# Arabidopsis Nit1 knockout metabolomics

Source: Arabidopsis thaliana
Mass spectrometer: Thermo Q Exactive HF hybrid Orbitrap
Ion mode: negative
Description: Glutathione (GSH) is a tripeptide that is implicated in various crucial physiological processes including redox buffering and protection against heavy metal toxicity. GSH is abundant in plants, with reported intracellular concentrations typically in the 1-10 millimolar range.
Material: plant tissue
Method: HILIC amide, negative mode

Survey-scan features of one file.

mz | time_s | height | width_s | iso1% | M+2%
275.7841 | 74 | 2.5e5 | 2 | - | -
173.9254 | 74 | 2.3e5 | 3 | - | -
279.7968 | 74 | 2.3e5 | 3 | - | -
349.7550 | 74 | 2.2e5 | 2 | - | -
100.9324 | 74 | 3.1e6 | 10 | - | -
196.9756 | 74 | 1.8e6 | 2 | - | -
213.9634 | 74 | 1.1e6 | 2 | - | -
115.9196 | 74 | 9.4e5 | 9 | - | -
144.9224 | 74 | 9.1e5 | 14 | - | -
187.0507 | 74 | 8.6e5 | 3 | 13 | -
116.9274 | 74 | 5.7e5 | 11 | - | -
287.7468 | 74 | 4.9e5 | 3 | - | -
169.0399 | 74 | 4.4e5 | 3 | - | -
77.7919 | 74 | 3.7e5 | 2 | - | -
330.0621 | 74 | 3.6e5 | 2 | - | -
289.7439 | 74 | 3.5e5 | 3 | - | -
159.1018 | 74 | 3.0e5 | 3 | - | -
163.8965 | 74 | 2.8e5 | 3 | - | -
183.0117 | 74 | 2.8e5 | 2 | - | -
637.3608 | 74 | 2.6e5 | 2 | 44 | -
623.3455 | 74 | 2.5e5 | 2 | - | -
417.2106 | 74 | 2.4e5 | 2 | - | -
167.0375 | 75 | 1.6e6 | 1 | - | -
293.0703 | 75 | 1.5e6 | 2 | - | -
160.8411 | 75 | 8.8e5 | 2 | - | -
162.8382 | 75 | 8.3e5 | 2 | - | -
255.8222 | 75 | 8.1e5 | 2 | - | -
257.8192 | 75 | 7.8e5 | 2 | - | -
315.1816 | 75 | 6.7e5 | 2 | - | -
171.0655 | 75 | 4.5e5 | 2 | - | -
224.8031 | 75 | 4.1e5 | 2 | - | -
189.8574 | 75 | 3.1e5 | 2 | - | -
256.1919 | 75 | 3.1e5 | 2 | - | -
259.8163 | 75 | 3.0e5 | 2 | - | -
164.8353 | 75 | 2.6e5 | 2 | - | -
226.8010 | 75 | 2.3e5 | 3 | - | -
540.1517 | 75 | 2.2e5 | 2 | - | -
183.0060 | 75 | 2.2e5 | 2 | - | -
101.0232 | 75 | 3.4e6 | 2 | 4 | -
315.0294 | 75 | 3.0e5 | 2 | - | -
153.8677 | 75 | 2.5e5 | 11 | - | -
395.0653 | 75 | 2.4e5 | 2 | - | -
91.0024 | 75 | 1.9e6 | 5 | - | -
473.0816 | 75 | 1.5e6 | 1 | - | -
510.1409 | 75 | 1.3e6 | 3 | 26 | -
197.8074 | 75 | 1.1e6 | 3 | - | -
195.8103 | 75 | 8.3e5 | 3 | - | -
199.8045 | 75 | 5.0e5 | 3 | - | -
240.9964 | 75 | 4.7e5 | 2 | - | -
624.1346 | 75 | 3.7e5 | 1 | - | -
134.8936 | 75 | 3.7e5 | 4 | - | -
353.0880 | 75 | 2.3e5 | 2 | - | -
173.0713 | 75 | 2.3e5 | 2 | - | -
450.1197 | 75 | 2.3e5 | 2 | - | -
215.0194 | 76 | 2.2e6 | 2 | 10 | -
100.9325 | 76 | 1.2e6 | 2 | - | -
261.0253 | 76 | 1.2e6 | 2 | 8 | -
187.0242 | 76 | 6.3e5 | 2 | - | -
127.0390 | 76 | 4.0e5 | 4 | - | -
101.0232 | 76 | 2.2e6 | 4 | - | -
693.2598 | 76 | 1.1e6 | 2 | - | -
185.0350 | 76 | 8.6e5 | 2 | - | -
508.9953 | 76 | 7.5e5 | 3 | 21 | -
115.0389 | 76 | 3.9e5 | 2 | - | -
819.5285 | 76 | 2.9e5 | 2 | - | -
289.0202 | 76 | 2.4e5 | 3 | - | -
543.9223 | 76 | 2.2e5 | 3 | - | -
763.1744 | 77 | 2.3e6 | 2 | 48 | -
337.0932 | 77 | 1.7e6 | 2 | 14 | -
556.1466 | 77 | 1.5e6 | 3 | 27 | 6
99.0075 | 77 | 1.5e6 | 1 | - | -
111.0076 | 77 | 1.2e6 | 2 | - | -
95.2704 | 77 | 6.4e5 | 2 | - | -
198.0403 | 77 | 6.1e5 | 2 | - | -
679.2440 | 77 | 5.4e5 | 2 | 40 | -
95.2724 | 77 | 3.6e5 | 2 | - | -
277.0724 | 77 | 3.3e5 | 3 | - | -
60.5437 | 77 | 2.6e5 | 2 | - | -
624.2671 | 77 | 2.4e5 | 2 | - | -
233.0817 | 77 | 2.4e5 | 2 | - | -
155.8732 | 77 | 2.1e5 | 5 | - | -
236.0047 | 77 | 2.5e6 | 2 | 7 | -
173.0084 | 77 | 2.4e6 | 2 | 7 | -
85.0282 | 77 | 9.5e5 | 2 | - | -
240.0005 | 77 | 7.1e5 | 2 | - | -
416.1931 | 77 | 7.0e5 | 2 | 19 | -
71.0125 | 77 | 6.4e5 | 2 | - | -
215.1285 | 77 | 4.5e5 | 2 | - | -
546.1180 | 77 | 4.4e5 | 4 | 33 | 36
300.9217 | 77 | 3.5e5 | 2 | - | -
157.0132 | 77 | 3.0e5 | 2 | - | -
83.0125 | 77 | 2.7e5 | 2 | - | -
573.1375 | 77 | 2.1e5 | 4 | 41 | -
193.0501 | 77 | 2.1e5 | 1 | - | -
791.4970 | 78 | 3.4e6 | 2 | 50 | 17
334.0935 | 78 | 2.2e6 | 2 | - | -
163.0392 | 78 | 1.3e6 | 3 | 7 | -
229.0352 | 78 | 1.3e6 | 2 | - | -
380.0991 | 78 | 1.2e6 | 2 | - | -
122.0348 | 78 | 1.0e6 | 2 | - | -
115.9195 | 78 | 5.9e5 | 3 | - | -
190.0504 | 78 | 4.8e5 | 3 | - | -
125.9947 | 78 | 3.4e5 | 2 | - | -
185.0085 | 78 | 3.2e5 | 3 | - | -
479.1468 | 78 | 2.7e5 | 2 | 34 | -
275.0411 | 78 | 2.4e5 | 2 | - | -
141.0183 | 78 | 2.3e5 | 2 | - | -
359.0889 | 78 | 1.1e6 | 2 | 19 | -
174.0161 | 78 | 1.0e6 | 2 | 8 | -
113.0232 | 78 | 5.6e5 | 2 | - | -
199.8045 | 78 | 4.8e5 | 2 | - | -
131.0339 | 78 | 3.4e5 | 2 | - | -
265.0121 | 78 | 2.8e5 | 2 | - | -
196.9755 | 78 | 2.7e5 | 2 | - | -
157.0497 | 79 | 1.8e6 | 2 | - | -
325.0787 | 79 | 1.7e6 | 2 | 15 | 8
395.0653 | 79 | 1.6e6 | 2 | 16 | 27
422.0845 | 79 | 6.7e5 | 2 | 20 | -
236.0960 | 79 | 5.6e5 | 2 | - | -
586.1575 | 79 | 5.6e5 | 2 | - | -
189.0663 | 79 | 4.2e5 | 2 | - | -
113.0596 | 79 | 3.3e5 | 2 | - | -
149.0234 | 79 | 2.9e5 | 3 | - | -
234.0990 | 79 | 2.3e5 | 2 | - | -
128.9818 | 79 | 2.6e6 | 2 | 3 | -
91.0024 | 79 | 1.8e6 | 5 | - | -
131.0703 | 79 | 2.8e5 | 4 | - | -
228.1603 | 80 | 3.8e6 | 2 | 12 | -
519.1148 | 80 | 2.5e6 | 2 | 28 | 6
201.1128 | 80 | 4.7e5 | 2 | - | -
379.0675 | 80 | 4.2e5 | 3 | - | -
115.0388 | 80 | 3.0e5 | 1 | - | -
237.0404 | 80 | 2.1e5 | 2 | - | -
495.0761 | 80 | 3.6e6 | 2 | 21 | 5
225.1130 | 80 | 1.1e6 | 2 | 15 | -
440.0659 | 80 | 1.1e6 | 2 | 21 | -
144.9224 | 80 | 7.5e5 | 2 | - | -
235.0545 | 80 | 5.2e5 | 2 | - | -
509.0428 | 80 | 4.2e5 | 2 | - | -
242.0161 | 80 | 3.8e5 | 2 | - | -
572.1417 | 80 | 3.5e5 | 3 | - | -
126.9518 | 80 | 3.3e5 | 2 | - | -
511.0725 | 80 | 2.3e5 | 2 | - | -
363.0724 | 81 | 2.8e6 | 2 | 19 | -
524.1414 | 81 | 2.5e6 | 2 | - | -
205.0436 | 81 | 2.0e6 | 2 | - | -
547.1101 | 81 | 1.1e6 | 2 | 28 | -
171.0556 | 81 | 8.7e5 | 2 | - | -
144.0444 | 81 | 5.6e5 | 2 | - | -
95.2704 | 81 | 5.6e5 | 2 | - | -
193.0175 | 81 | 5.5e5 | 2 | - | -
106.7718 | 81 | 5.1e5 | 2 | - | -
121.0283 | 81 | 5.0e5 | 2 | - | -
142.0497 | 81 | 4.6e5 | 1 | - | -
95.2724 | 81 | 3.3e5 | 2 | - | -
104.2647 | 81 | 3.2e5 | 2 | - | -
106.7741 | 81 | 2.7e5 | 2 | - | -
449.0705 | 81 | 2.5e5 | 2 | - | -
397.0891 | 81 | 3.1e6 | 2 | 16 | 5
243.0538 | 81 | 1.5e6 | 2 | - | -
174.0162 | 81 | 1.1e6 | 3 | - | -
316.0827 | 81 | 1.1e6 | 2 | - | -
242.0458 | 81 | 1.0e6 | 2 | - | -
215.0584 | 81 | 1.0e6 | 2 | - | -
198.0555 | 81 | 1.0e6 | 2 | - | -
359.0889 | 81 | 9.9e5 | 2 | 25 | -
234.0771 | 81 | 8.0e5 | 2 | - | -
214.0505 | 81 | 5.4e5 | 2 | - | -
216.0146 | 81 | 5.0e5 | 5 | - | -
258.0772 | 81 | 4.8e5 | 1 | - | -
170.0603 | 81 | 4.0e5 | 1 | - | -
422.0844 | 81 | 3.9e5 | 2 | - | -
125.0233 | 81 | 2.6e5 | 2 | - | -
189.0034 | 81 | 2.4e5 | 5 | - | -
291.0898 | 81 | 2.3e5 | 1 | - | -
290.1034 | 81 | 2.2e5 | 2 | - | -
242.0822 | 81 | 3.0e6 | 2 | 14 | -
315.0295 | 81 | 1.7e6 | 2 | 24 | -
214.1445 | 81 | 1.6e6 | 1 | - | -
279.0910 | 81 | 1.4e6 | 2 | - | -
173.0812 | 81 | 1.4e6 | 2 | - | -
479.1463 | 81 | 1.2e6 | 1 | - | -
221.0277 | 81 | 1.1e6 | 2 | - | -
509.1570 | 81 | 8.8e5 | 2 | - | -
82.9524 | 81 | 7.7e5 | 2 | - | -
319.0857 | 81 | 7.6e5 | 2 | - | -
305.1066 | 81 | 6.9e5 | 2 | - | -
159.0654 | 81 | 6.2e5 | 2 | - | -
257.0304 | 81 | 4.1e5 | 3 | - | -
96.9589 | 81 | 4.0e5 | 3 | - | -
230.0820 | 81 | 3.1e5 | 2 | - | -
539.1667 | 81 | 2.5e5 | 1 | - | -
72.9918 | 82 | 2.8e6 | 2 | - | -
207.0117 | 82 | 2.2e6 | 2 | - | -
343.0784 | 82 | 1.6e6 | 1 | - | -
314.0132 | 82 | 1.5e6 | 1 | - | -
237.9938 | 82 | 1.4e6 | 2 | - | -
145.0132 | 82 | 1.3e6 | 2 | - | -
415.0366 | 82 | 1.2e6 | 1 | - | -
185.0271 | 82 | 1.1e6 | 1 | - | -
